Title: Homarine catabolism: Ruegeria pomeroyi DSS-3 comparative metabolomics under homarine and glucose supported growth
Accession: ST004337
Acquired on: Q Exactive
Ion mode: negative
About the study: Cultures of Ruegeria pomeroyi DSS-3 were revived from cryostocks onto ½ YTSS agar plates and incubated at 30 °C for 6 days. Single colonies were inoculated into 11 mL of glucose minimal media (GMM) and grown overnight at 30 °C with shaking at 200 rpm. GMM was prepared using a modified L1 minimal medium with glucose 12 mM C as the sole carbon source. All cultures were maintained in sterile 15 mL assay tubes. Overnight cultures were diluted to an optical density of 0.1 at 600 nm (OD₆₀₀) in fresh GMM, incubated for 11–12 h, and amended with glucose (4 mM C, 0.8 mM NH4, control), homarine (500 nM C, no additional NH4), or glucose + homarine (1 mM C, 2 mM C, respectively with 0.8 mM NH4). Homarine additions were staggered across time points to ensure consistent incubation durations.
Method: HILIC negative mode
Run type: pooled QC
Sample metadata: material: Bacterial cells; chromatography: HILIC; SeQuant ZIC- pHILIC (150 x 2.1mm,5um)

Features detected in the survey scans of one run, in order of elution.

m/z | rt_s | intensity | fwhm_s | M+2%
162.0664 | 408 | 2.3e5 | 2 | -
177.0773 | 408 | 2.2e5 | 1 | -
149.0458 | 408 | 2.2e5 | 2 | -
97.0395 | 408 | 2.1e5 | 1 | -
84.0191 | 408 | 2.0e5 | 2 | -
85.9983 | 408 | 2.0e5 | 2 | -
146.0714 | 408 | 1.9e5 | 1 | -
62.9841 | 408 | 1.7e5 | 1 | -
98.0235 | 408 | 1.6e5 | 1 | -
112.0504 | 408 | 1.6e5 | 2 | -
189.0774 | 408 | 1.6e5 | 1 | -
111.0188 | 408 | 1.6e5 | 1 | -
125.0345 | 408 | 1.5e5 | 1 | -
144.0557 | 408 | 1.4e5 | 2 | -
99.0188 | 408 | 1.4e5 | 1 | -
90.0085 | 408 | 1.4e5 | 1 | -
113.0345 | 408 | 1.3e5 | 1 | -
96.0555 | 408 | 1.3e5 | 1 | -
151.0615 | 408 | 1.2e5 | 1 | -
69.0082 | 408 | 1.2e5 | 2 | -
127.0502 | 408 | 1.2e5 | 1 | -
111.0552 | 408 | 1.2e5 | 1 | -
190.0728 | 408 | 1.2e5 | 2 | -
67.0289 | 408 | 1.1e5 | 2 | -
161.0457 | 408 | 1.1e5 | 2 | -
152.0456 | 408 | 1.1e5 | 2 | -
129.0596 | 408 | 1.1e5 | 1 | -
96.9589 | 408 | 1.1e5 | 1 | -
93.0082 | 408 | 9.5e4 | 1 | -
187.0619 | 408 | 9.2e4 | 2 | -
98.0347 | 408 | 9.1e4 | 2 | -
164.0456 | 408 | 8.9e4 | 1 | -
135.0553 | 408 | 8.9e4 | 2 | -
115.0501 | 408 | 8.5e4 | 2 | -
137.0345 | 408 | 8.4e4 | 1 | -
146.0350 | 408 | 8.2e4 | 1 | -
96.0078 | 408 | 8.1e4 | 1 | -
133.0397 | 408 | 7.9e4 | 2 | -
119.0239 | 408 | 7.4e4 | 2 | -
135.0301 | 408 | 6.2e4 | 8 | -
103.0388 | 408 | 6.2e4 | 1 | -
138.0298 | 408 | 6.1e4 | 2 | -
96.9762 | 408 | 3.1e5 | 4 | -
126.9969 | 409 | 3.1e5 | 7 | -
85.0282 | 409 | 8.8e4 | 54 | -
61.0167 | 409 | 1.7e5 | 2 | -
272.8831 | 410 | 3.4e5 | 84 | -
157.0510 | 411 | 6.2e4 | 3 | -
96.9761 | 411 | 2.9e5 | 1 | -
310.9019 | 411 | 1.0e5 | 71 | -
126.9969 | 411 | 3.3e5 | 1 | -
61.0163 | 413 | 7.9e4 | 1 | -
109.0395 | 413 | 3.2e5 | 7 | -
96.9762 | 414 | 2.9e5 | 2 | -
214.0813 | 414 | 6.4e4 | 7 | -
61.0174 | 414 | 9.6e4 | 2 | -
96.9761 | 415 | 2.7e5 | 2 | -
61.0167 | 415 | 1.3e5 | 3 | -
128.0341 | 415 | 1.6e5 | 51 | -
232.9242 | 415 | 1.5e5 | 75 | -
132.0556 | 416 | 3.3e5 | 1 | -
118.0398 | 416 | 1.5e5 | 1 | -
133.0508 | 416 | 1.4e5 | 1 | -
147.0666 | 416 | 8.8e4 | 1 | -
175.0616 | 416 | 6.5e4 | 1 | -
122.0347 | 416 | 6.4e4 | 2 | -
173.9566 | 416 | 1.4e5 | 162 | -
128.0341 | 417 | 1.8e5 | 2 | -
194.9392 | 417 | 9.1e4 | 82 | -
61.0165 | 418 | 1.1e5 | 2 | -
174.9538 | 419 | 8.9e4 | 90 | -
124.0504 | 419 | 6.4e4 | 5 | -
65.0132 | 419 | 1.5e5 | 2 | -
61.0174 | 419 | 1.4e5 | 1 | -
61.0167 | 420 | 2.1e5 | 2 | -
109.0395 | 423 | 2.9e5 | 14 | -
91.0289 | 423 | 1.8e5 | 16 | -
145.0509 | 423 | 1.3e5 | 2 | -
136.0505 | 423 | 8.4e4 | 2 | -
124.0505 | 423 | 7.0e4 | 2 | -
163.0616 | 423 | 6.6e4 | 2 | -
92.0241 | 423 | 1.3e5 | 2 | -
122.0348 | 423 | 6.3e4 | 2 | -
118.9170 | 423 | 5.8e4 | 66 | -
96.9762 | 424 | 2.8e5 | 5 | -
61.0167 | 424 | 1.2e5 | 1 | -
313.9308 | 425 | 7.4e4 | 62 | -
61.0167 | 425 | 9.6e4 | 1 | -
140.9850 | 426 | 1.2e5 | 44 | -
131.0352 | 426 | 7.5e4 | 4 | -
100.9843 | 426 | 7.1e4 | 109 | -
92.0241 | 426 | 1.3e5 | 2 | -
65.9973 | 426 | 1.0e5 | 2 | -
130.0862 | 426 | 7.3e4 | 13 | -
214.0813 | 427 | 7.4e4 | 3 | -
159.0288 | 428 | 7.7e4 | 14 | -
96.9761 | 429 | 2.8e5 | 1 | -
107.0356 | 429 | 1.1e5 | 1 | -
61.0172 | 431 | 1.8e5 | 2 | -
91.0289 | 431 | 1.6e5 | 3 | -
